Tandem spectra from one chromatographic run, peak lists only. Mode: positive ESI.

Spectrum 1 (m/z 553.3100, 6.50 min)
mz,intensity
453.376,5
473.344,100
474.349,29
475.348,12

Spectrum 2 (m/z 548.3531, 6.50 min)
mz,intensity
115.964,11
221.134,12
280.113,15
451.362,62
452.359,32
468.391,100
469.393,19
470.429,11
473.340,20
529.372,17

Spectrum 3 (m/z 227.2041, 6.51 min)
mz,intensity
107.083,25
109.102,33
121.102,26
125.096,51
135.116,44
149.130,37
153.129,24
191.180,100
192.181,24
209.190,54

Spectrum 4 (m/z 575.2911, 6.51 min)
mz,intensity
142.937,5
163.075,7
265.104,7
455.328,8
456.339,5
471.339,6
495.323,6
496.332,9
572.459,5
575.285,100

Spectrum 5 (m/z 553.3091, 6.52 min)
mz,intensity
133.093,6
177.114,9
298.165,7
311.153,8
324.193,6
371.227,14
473.345,100
474.342,25
475.344,9
551.345,18

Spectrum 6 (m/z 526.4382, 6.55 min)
mz,intensity
133.086,13
177.110,24
221.145,10
283.168,11
327.202,24
328.205,10
509.406,100
510.412,40
511.407,10
526.432,59

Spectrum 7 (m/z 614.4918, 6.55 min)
mz,intensity
118.093,10
133.085,17
163.912,11
233.070,13
251.075,10
340.972,11
550.727,14
597.456,100
598.462,34
599.455,15

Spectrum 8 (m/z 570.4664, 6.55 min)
mz,intensity
133.087,36
177.113,21
271.265,19
353.224,17
355.957,16
371.231,55
495.391,21
553.432,100
554.441,60
555.428,21

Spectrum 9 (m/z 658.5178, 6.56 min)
mz,intensity
163.031,7
207.059,7
283.104,7
459.289,8
517.377,10
561.395,33
562.395,14
641.478,21
642.490,8
658.511,100

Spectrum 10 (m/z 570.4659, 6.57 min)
mz,intensity
177.114,15
221.138,6
222.146,6
272.258,7
315.289,6
369.241,6
371.230,6
553.428,97
554.432,18
570.458,100

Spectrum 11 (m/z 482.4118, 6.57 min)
mz,intensity
112.990,10
177.112,34
183.093,10
267.161,10
271.266,15
283.173,32
284.179,13
465.377,100
466.377,35
467.381,11

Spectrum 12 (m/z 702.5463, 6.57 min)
mz,intensity
133.088,38
158.138,31
195.112,26
271.267,48
355.893,27
587.432,29
605.422,100
606.429,74
685.504,83
686.506,49

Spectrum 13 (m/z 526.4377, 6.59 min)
mz,intensity
111.115,13
133.086,25
177.109,12
221.136,11
265.165,16
271.261,10
327.200,31
509.404,100
510.409,47
526.432,75

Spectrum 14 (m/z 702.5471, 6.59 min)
mz,intensity
133.095,8
239.087,8
391.160,9
587.406,11
605.424,70
606.432,22
619.055,8
685.503,36
686.508,15
702.539,100

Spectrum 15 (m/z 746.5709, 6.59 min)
mz,intensity
210.007,6
333.044,6
547.341,7
645.509,7
649.446,80
650.455,33
651.467,11
652.443,9
729.538,13
746.562,100

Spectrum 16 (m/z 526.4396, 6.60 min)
mz,intensity
133.087,19
177.113,20
221.141,13
283.163,7
315.290,7
327.202,38
509.404,100
510.404,26
511.415,7
526.434,55

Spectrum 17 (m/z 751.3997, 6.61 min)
mz,intensity
327.128,11
631.445,40
631.763,11
632.442,12
649.463,14
651.451,24
672.515,19
747.580,13
748.574,12
751.393,100

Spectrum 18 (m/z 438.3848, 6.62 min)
mz,intensity
133.087,16
169.192,10
183.210,9
195.127,10
239.150,53
315.289,10
383.174,8
421.351,100
422.359,32
423.355,12

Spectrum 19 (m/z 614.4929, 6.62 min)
mz,intensity
133.088,7
173.153,7
177.119,7
199.120,7
221.132,13
307.144,8
415.254,13
597.459,28
598.458,23
614.485,100

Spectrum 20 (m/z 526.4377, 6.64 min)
mz,intensity
133.086,24
227.240,8
271.261,17
327.199,28
421.354,8
422.755,8
509.402,100
510.410,59
511.416,22
526.434,79

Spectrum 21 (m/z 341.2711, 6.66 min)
mz,intensity
105.033,33
106.038,13
111.119,21
163.075,100
225.140,17
230.853,18
234.230,18
249.082,22
282.883,22
317.126,22

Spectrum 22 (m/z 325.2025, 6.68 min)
mz,intensity
127.144,6
150.980,5
176.944,5
195.026,5
197.148,5
243.224,6
261.907,5
269.135,8
285.276,11
325.198,100

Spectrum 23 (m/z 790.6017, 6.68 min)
mz,intensity
180.899,36
187.003,36
228.097,43
255.960,43
363.142,38
364.185,38
563.353,36
773.565,100
774.554,78
783.004,34

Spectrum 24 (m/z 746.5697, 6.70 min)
mz,intensity
133.086,9
187.066,7
286.894,8
531.245,7
547.331,6
647.284,8
729.536,9
730.539,6
744.440,9
746.561,100

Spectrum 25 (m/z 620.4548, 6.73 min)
mz,intensity
195.148,85
224.053,96
240.146,96
255.238,96
256.160,85
321.246,89
408.135,78
492.294,85
616.071,81
617.547,100

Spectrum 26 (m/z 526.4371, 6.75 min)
mz,intensity
133.087,24
177.111,7
221.138,9
239.149,7
269.245,8
327.200,46
509.404,95
510.408,31
511.404,10
526.431,100

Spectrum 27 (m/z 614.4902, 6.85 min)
mz,intensity
207.998,11
309.180,14
310.193,17
371.224,10
415.252,28
416.252,13
597.459,19
598.458,22
599.460,17
614.484,100

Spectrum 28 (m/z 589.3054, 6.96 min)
mz,intensity
266.207,7
282.130,16
283.111,9
337.105,9
510.423,8
528.327,8
546.354,14
551.362,13
569.377,12
589.299,100

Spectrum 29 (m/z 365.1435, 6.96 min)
mz,intensity
109.098,45
158.989,51
177.013,60
184.988,49
280.957,45
283.134,45
303.144,96
321.155,100
325.831,49
362.312,47

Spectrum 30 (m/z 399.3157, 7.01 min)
mz,intensity
91.023,96
105.066,96
119.089,83
131.002,100
142.077,79
197.226,79
259.243,79
328.939,79
334.897,79
342.044,79

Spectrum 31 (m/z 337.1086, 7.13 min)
mz,intensity
152.101,7
166.999,6
179.105,8
255.947,6
277.217,10
299.206,7
322.327,6
335.178,6
335.226,6
337.104,100

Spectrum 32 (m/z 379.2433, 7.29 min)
mz,intensity
177.067,9
203.072,12
204.084,12
205.080,13
232.076,35
233.078,8
250.085,100
251.087,27
299.150,8
317.164,9

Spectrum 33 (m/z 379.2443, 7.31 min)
mz,intensity
145.097,7
202.063,7
204.079,14
232.075,25
235.095,10
250.086,100
251.089,28
299.155,7
319.156,8
337.166,10

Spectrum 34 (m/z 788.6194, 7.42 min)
mz,intensity
115.112,13
117.093,5
173.155,22
231.196,13
289.241,13
347.282,11
465.341,6
541.402,7
771.587,12
788.609,100

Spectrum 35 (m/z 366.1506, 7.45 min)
mz,intensity
175.143,88
257.132,76
310.008,100
313.240,76
325.166,52
327.158,72
347.312,60

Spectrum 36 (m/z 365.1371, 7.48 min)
mz,intensity
107.969,5
181.022,5
220.186,6
243.100,5
275.080,6
339.226,6
365.136,100

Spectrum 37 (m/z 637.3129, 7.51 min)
mz,intensity
127.073,6
139.067,5
201.857,5
243.075,6
337.025,9
338.023,8
581.244,12
582.243,9
635.466,6
637.308,100

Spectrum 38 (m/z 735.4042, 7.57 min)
mz,intensity
233.173,46
285.273,41
317.257,43
365.096,43
425.191,48
504.383,59
570.985,46
615.448,100
616.440,57
617.464,61

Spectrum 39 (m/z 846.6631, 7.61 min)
mz,intensity
97.066,60
115.111,73
174.155,78
175.133,87
231.191,64
289.237,93
295.189,100
563.966,64
807.984,78
829.626,98

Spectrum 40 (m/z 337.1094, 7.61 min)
mz,intensity
207.173,6
233.124,7
237.221,7
252.855,7
257.260,9
285.229,7
303.243,7
313.203,10
335.217,6
337.105,100

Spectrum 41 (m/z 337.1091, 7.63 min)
mz,intensity
139.010,3
257.249,6
285.733,4
294.230,4
295.200,4
313.203,5
321.318,3
331.218,9
335.177,3
337.104,100

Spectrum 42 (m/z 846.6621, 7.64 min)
mz,intensity
115.111,4
173.155,16
174.156,6
177.158,3
231.194,13
233.174,4
348.290,3
407.304,3
829.625,8
846.651,100

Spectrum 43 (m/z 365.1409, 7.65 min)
mz,intensity
149.098,7
165.077,7
185.896,7
283.084,9
312.249,9
327.746,6
363.258,5
365.137,100

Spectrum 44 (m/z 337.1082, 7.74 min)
mz,intensity
107.068,9
125.095,6
195.093,6
203.022,5
290.156,5
296.938,5
335.182,5
337.104,100

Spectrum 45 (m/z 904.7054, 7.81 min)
mz,intensity
174.160,6
175.129,10
176.141,8
191.159,6
233.181,10
289.239,8
327.826,7
563.395,7
642.669,7
904.692,100

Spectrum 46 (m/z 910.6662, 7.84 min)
mz,intensity
125.064,5
141.128,4
175.135,5
250.159,5
303.122,4
339.234,4
906.701,21
907.693,8
908.020,4
910.653,100

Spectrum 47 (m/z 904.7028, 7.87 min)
mz,intensity
115.113,5
173.154,8
175.135,2
231.197,6
233.172,3
289.236,5
291.216,2
347.279,3
887.674,4
904.694,100

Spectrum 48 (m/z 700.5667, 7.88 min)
mz,intensity
124.079,10
146.093,9
161.109,12
173.130,9
203.139,10
362.889,10
618.517,11
683.526,16
684.536,23
700.558,100

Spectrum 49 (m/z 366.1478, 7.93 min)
mz,intensity
133.100,92
197.011,100
209.098,83
213.183,79
221.234,88
233.230,79
246.853,79
311.196,79
363.252,83

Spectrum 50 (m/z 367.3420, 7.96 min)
mz,intensity
145.961,8
158.964,7
159.918,7
177.008,7
188.971,10
211.107,9
243.096,7
259.048,7
300.201,7
365.136,100

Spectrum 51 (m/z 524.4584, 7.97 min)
mz,intensity
133.087,20
177.110,13
269.288,9
283.173,23
313.309,15
357.337,15
507.426,100
508.425,22
509.420,12
524.451,15

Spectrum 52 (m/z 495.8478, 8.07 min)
mz,intensity
173.154,65
214.156,35
243.177,28
301.216,48
447.300,37
484.350,100
484.850,47
485.352,40
492.861,95
493.364,71

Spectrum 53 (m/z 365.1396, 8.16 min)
mz,intensity
133.084,4
179.093,4
200.036,4
225.054,5
264.918,5
320.299,4
365.136,100

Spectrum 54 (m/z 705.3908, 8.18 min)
mz,intensity
142.941,8
195.051,7
284.260,8
325.225,9
365.135,13
585.438,28
586.439,18
617.511,15
618.516,10
705.384,100

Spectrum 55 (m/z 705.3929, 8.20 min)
mz,intensity
273.191,23
366.140,25
585.433,100
586.443,27
601.424,37
603.433,27
617.517,64
618.524,29
626.511,25
703.566,23

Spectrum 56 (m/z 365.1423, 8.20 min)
mz,intensity
129.985,5
343.252,6
365.137,100

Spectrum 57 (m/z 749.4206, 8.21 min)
mz,intensity
123.937,8
135.117,9
173.131,8
232.199,9
627.529,13
629.460,34
630.470,12
648.477,18
649.487,14
749.410,100

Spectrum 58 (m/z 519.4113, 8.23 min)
mz,intensity
173.152,64
214.149,22
234.184,13
405.321,19
510.892,67
511.395,100
511.896,31
512.399,16
513.368,39
519.404,47

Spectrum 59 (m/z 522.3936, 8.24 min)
mz,intensity
173.155,90
510.893,66
511.399,67
511.900,78
513.369,92
514.375,43
519.410,68
519.907,42
520.405,52
522.386,100

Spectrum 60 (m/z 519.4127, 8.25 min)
mz,intensity
115.113,20
173.153,31
214.157,17
243.176,15
269.721,30
510.891,100
511.393,50
511.900,26
513.371,49
513.868,22

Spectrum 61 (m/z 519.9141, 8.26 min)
mz,intensity
173.154,29
214.154,14
231.200,14
243.175,14
510.891,100
511.394,59
511.892,26
513.371,55
513.872,19
514.373,17

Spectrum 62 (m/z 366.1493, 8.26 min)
mz,intensity
134.083,83
135.116,100
142.998,88
175.145,88
186.015,79
243.098,54
244.112,96
321.257,92

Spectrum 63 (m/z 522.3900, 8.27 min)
mz,intensity
115.112,38
173.154,30
510.890,62
511.396,37
513.368,55
513.872,43
514.372,30
519.405,35
519.905,36
522.384,100

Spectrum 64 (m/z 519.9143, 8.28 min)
mz,intensity
115.112,21
173.154,35
233.172,20
272.195,18
510.889,100
511.392,76
511.898,25
513.370,71
513.867,42
519.907,68

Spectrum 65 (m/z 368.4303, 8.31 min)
mz,intensity
111.120,4
116.078,4
121.098,4
145.009,4
213.163,4
233.036,4
239.262,4
350.331,4
366.138,24
368.427,100

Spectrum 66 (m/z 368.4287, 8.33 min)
mz,intensity
95.091,6
135.119,4
227.131,4
247.237,4
295.247,4
317.746,4
328.251,5
366.135,22
366.408,6
368.424,100

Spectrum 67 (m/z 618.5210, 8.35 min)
mz,intensity
184.891,78
222.140,100
227.197,78
309.320,67
398.017,89
428.308,85
534.388,48
584.481,78
615.578,78
616.455,81

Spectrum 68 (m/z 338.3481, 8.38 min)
mz,intensity
115.101,78
125.095,72
135.119,63
155.107,63
198.192,69
221.227,75
259.125,66
314.202,59
321.311,100
336.220,59

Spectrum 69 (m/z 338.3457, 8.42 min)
mz,intensity
89.072,16
177.169,16
193.197,14
224.887,14
233.232,16
303.296,23
321.325,15
322.322,14
331.327,17
338.341,100

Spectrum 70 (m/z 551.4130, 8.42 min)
mz,intensity
243.178,33
539.919,86
540.417,69
540.915,53
542.384,28
542.892,65
548.430,42
548.933,59
549.432,60
551.408,100

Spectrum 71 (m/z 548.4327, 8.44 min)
mz,intensity
173.152,33
214.156,12
269.716,16
298.738,14
539.913,82
540.414,46
540.915,22
542.390,33
542.897,14
548.425,100

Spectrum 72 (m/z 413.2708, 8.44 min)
mz,intensity
139.085,6
141.987,7
161.018,8
219.196,7
259.208,8
287.285,8
302.152,7
323.235,7
359.205,7
413.266,100

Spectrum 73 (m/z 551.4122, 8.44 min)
mz,intensity
173.155,21
231.193,16
539.912,46
540.414,50
542.390,38
542.893,15
548.426,42
548.929,48
549.427,52
551.406,100

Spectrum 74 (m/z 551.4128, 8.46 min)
mz,intensity
173.153,25
539.914,61
540.415,69
540.917,28
542.390,33
542.891,23
548.427,48
548.926,66
549.430,31
551.405,100

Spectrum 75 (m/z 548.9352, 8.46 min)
mz,intensity
115.112,10
117.089,13
173.152,27
539.913,100
540.413,69
540.917,18
541.417,9
542.390,22
542.892,18
548.929,55

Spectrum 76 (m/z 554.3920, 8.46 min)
mz,intensity
231.195,27
542.387,29
542.894,16
543.393,17
550.903,76
551.407,100
551.633,33
551.906,85
552.402,33
554.391,36

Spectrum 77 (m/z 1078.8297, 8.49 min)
mz,intensity
117.092,4
173.151,7
231.198,3
289.241,6
298.852,3
315.913,4
317.247,4
861.087,4
1076.809,4
1078.818,100

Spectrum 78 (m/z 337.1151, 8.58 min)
mz,intensity
112.086,85
167.102,77
317.240,100
335.163,73

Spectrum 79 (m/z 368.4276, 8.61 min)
mz,intensity
131.084,3
141.119,4
147.116,3
217.006,4
245.039,4
267.048,3
285.283,4
287.126,3
366.138,11
368.426,100

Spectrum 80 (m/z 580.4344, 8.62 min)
mz,intensity
173.155,31
568.939,43
569.440,41
569.939,21
571.413,24
571.919,14
577.450,60
577.945,100
578.452,66
580.430,99

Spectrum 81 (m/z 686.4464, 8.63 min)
mz,intensity
251.047,17
283.270,27
309.279,20
508.361,16
547.429,15
617.507,29
618.509,35
666.474,18
684.450,16
686.439,100

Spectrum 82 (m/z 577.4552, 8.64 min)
mz,intensity
115.111,14
173.153,18
214.157,5
231.195,11
568.934,49
569.437,51
569.938,10
571.409,11
571.916,6
577.448,100

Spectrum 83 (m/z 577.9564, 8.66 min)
mz,intensity
115.111,19
173.154,39
233.175,11
243.177,11
568.933,66
569.436,46
569.943,19
571.413,23
571.916,13
577.948,100

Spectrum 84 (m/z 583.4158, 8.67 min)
mz,intensity
173.152,15
214.158,9
330.244,8
571.915,15
572.419,9
573.426,10
579.924,100
580.426,100
580.931,84
581.430,23

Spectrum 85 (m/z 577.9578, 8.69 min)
mz,intensity
115.112,20
173.153,37
231.193,14
269.721,17
298.742,13
568.935,100
569.436,63
569.937,40
571.410,24
571.918,29

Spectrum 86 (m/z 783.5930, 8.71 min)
mz,intensity
107.969,20
117.092,30
617.508,18
643.525,25
772.580,15
775.562,14
779.671,14
780.592,53
781.091,100
781.602,57

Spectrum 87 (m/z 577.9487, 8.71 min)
mz,intensity
115.112,38
117.092,45
173.154,100
175.132,39
185.135,27
214.154,42
231.195,55
233.175,28
243.179,22
347.278,23

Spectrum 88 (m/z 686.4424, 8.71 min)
mz,intensity
149.120,14
177.108,13
359.270,15
383.133,14
385.145,14
521.939,16
600.416,14
618.514,26
665.450,15
686.439,100

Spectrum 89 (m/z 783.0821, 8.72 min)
mz,intensity
117.093,11
157.122,13
173.156,14
231.193,19
365.137,13
617.497,9
643.523,10
780.592,100
780.714,11
781.093,72

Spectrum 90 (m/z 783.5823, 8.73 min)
mz,intensity
173.157,21
175.129,17
233.173,15
617.504,13
754.272,11
773.094,14
780.597,51
781.093,62
781.595,100
783.575,40

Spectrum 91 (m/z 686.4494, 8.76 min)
mz,intensity
178.163,35
253.206,35
301.840,36
401.307,35
515.874,36
617.507,38
618.585,33
665.464,35
666.455,67
684.644,100

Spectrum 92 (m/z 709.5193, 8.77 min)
mz,intensity
327.079,30
383.143,67
384.141,18
439.204,76
440.204,30
495.268,39
663.454,100
664.461,52
665.454,17
709.512,46

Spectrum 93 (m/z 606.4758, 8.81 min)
mz,intensity
115.114,6
117.090,7
173.154,18
231.197,7
298.741,13
597.952,23
598.454,24
600.934,10
603.525,8
606.469,100

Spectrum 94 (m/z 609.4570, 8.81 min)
mz,intensity
173.153,21
231.197,9
233.172,11
289.246,9
597.957,22
598.460,26
598.958,13
606.472,59
606.971,100
607.471,49

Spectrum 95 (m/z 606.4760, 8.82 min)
mz,intensity
115.113,9
173.154,14
233.176,7
269.720,7
597.956,24
598.458,21
598.954,11
600.429,6
600.930,8
606.467,100

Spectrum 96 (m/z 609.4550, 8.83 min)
mz,intensity
173.153,21
243.173,12
597.955,35
598.457,28
598.954,23
600.432,20
606.469,81
606.968,69
607.472,55
609.449,100

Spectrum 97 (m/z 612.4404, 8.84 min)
mz,intensity
115.114,53
173.154,100
185.135,52
214.155,74
231.194,49
272.196,46
301.220,47
330.739,46
609.451,67
609.946,48

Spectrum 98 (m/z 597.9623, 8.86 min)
mz,intensity
115.112,26
117.090,22
173.153,67
231.196,18
243.177,17
269.717,44
272.195,33
298.740,28
327.762,19
597.954,100

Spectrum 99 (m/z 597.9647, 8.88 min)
mz,intensity
115.109,27
173.154,100
174.157,25
175.134,25
231.195,55
233.174,33
269.719,33
289.233,37
298.738,70
299.245,28

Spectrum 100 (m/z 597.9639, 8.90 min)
mz,intensity
115.113,24
117.091,28
173.153,100
214.156,35
231.196,51
233.177,26
269.721,37
272.200,23
299.736,34
307.744,24

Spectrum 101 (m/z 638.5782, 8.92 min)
mz,intensity
109.102,9
121.100,9
174.160,10
298.739,8
339.290,100
340.293,25
341.302,9
342.298,9
603.536,28
604.542,22

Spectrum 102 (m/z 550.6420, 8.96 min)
mz,intensity
149.132,36
182.088,38
214.154,40
231.200,43
255.232,57
298.350,100
299.344,66
355.065,40
371.222,41
411.818,36

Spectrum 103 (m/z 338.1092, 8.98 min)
mz,intensity
151.102,23
165.164,20
250.902,19
338.110,100

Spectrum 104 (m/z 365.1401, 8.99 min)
mz,intensity
107.967,3
212.197,3
243.101,3
319.289,3
365.137,100

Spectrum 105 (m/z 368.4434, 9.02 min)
mz,intensity
151.149,19
244.214,17
366.136,100
366.309,19

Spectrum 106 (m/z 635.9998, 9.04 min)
mz,intensity
115.112,10
117.091,10
173.152,11
339.292,14
626.976,25
627.476,22
627.981,8
629.445,6
633.542,7
635.993,100

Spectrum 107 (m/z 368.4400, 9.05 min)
mz,intensity
95.087,21
142.967,24
252.874,26
272.045,21
322.795,21
365.119,23
366.140,100
366.415,26

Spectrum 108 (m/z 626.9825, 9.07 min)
mz,intensity
115.111,23
173.154,29
214.151,11
269.721,12
272.197,13
281.252,21
298.740,11
301.224,11
330.234,11
626.974,100

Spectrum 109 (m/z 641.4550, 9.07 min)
mz,intensity
115.113,10
117.090,7
173.151,7
339.290,10
629.950,9
637.968,83
638.469,100
638.970,66
639.469,20
641.448,42

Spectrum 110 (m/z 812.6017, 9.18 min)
mz,intensity
117.089,11
173.155,20
231.194,13
643.524,19
801.592,9
803.819,9
809.614,100
810.115,84
810.618,37
812.595,62

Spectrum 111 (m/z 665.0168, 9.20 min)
mz,intensity
96.084,8
173.149,9
233.177,12
253.143,9
299.733,11
413.761,9
655.998,36
657.475,10
662.459,10
665.013,100

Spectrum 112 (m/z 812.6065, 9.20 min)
mz,intensity
115.112,18
117.094,15
173.155,12
233.172,11
643.519,17
644.529,13
809.615,65
810.119,100
810.619,56
812.600,69

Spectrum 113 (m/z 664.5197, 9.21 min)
mz,intensity
115.112,4
117.095,5
173.154,6
231.195,4
330.234,4
655.998,16
656.499,12
656.999,6
658.484,5
664.512,100

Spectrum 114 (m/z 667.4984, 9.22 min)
mz,intensity
115.075,11
115.115,11
117.090,16
173.154,16
174.154,15
233.172,14
655.999,16
664.513,100
665.015,81
665.514,71

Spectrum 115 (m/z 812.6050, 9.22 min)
mz,intensity
115.112,20
173.152,20
231.195,11
289.233,10
643.523,12
758.782,10
809.615,54
810.114,100
810.618,32
812.598,58

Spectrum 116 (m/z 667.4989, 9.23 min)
mz,intensity
173.155,16
175.132,8
231.195,10
233.179,10
655.996,15
656.499,14
657.004,9
664.512,100
665.013,89
665.515,47

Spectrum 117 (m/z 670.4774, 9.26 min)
mz,intensity
173.155,7
243.170,5
658.473,7
658.977,6
666.989,61
667.488,100
667.619,4
667.990,37
668.494,11
670.472,16

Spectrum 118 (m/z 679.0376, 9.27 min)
mz,intensity
115.079,36
173.151,30
255.230,37
365.138,89
663.465,44
676.460,30
676.472,34
676.609,39
676.654,47
679.029,100

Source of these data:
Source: Homo sapiens
Instrument: maXis
Material: skin swab
Data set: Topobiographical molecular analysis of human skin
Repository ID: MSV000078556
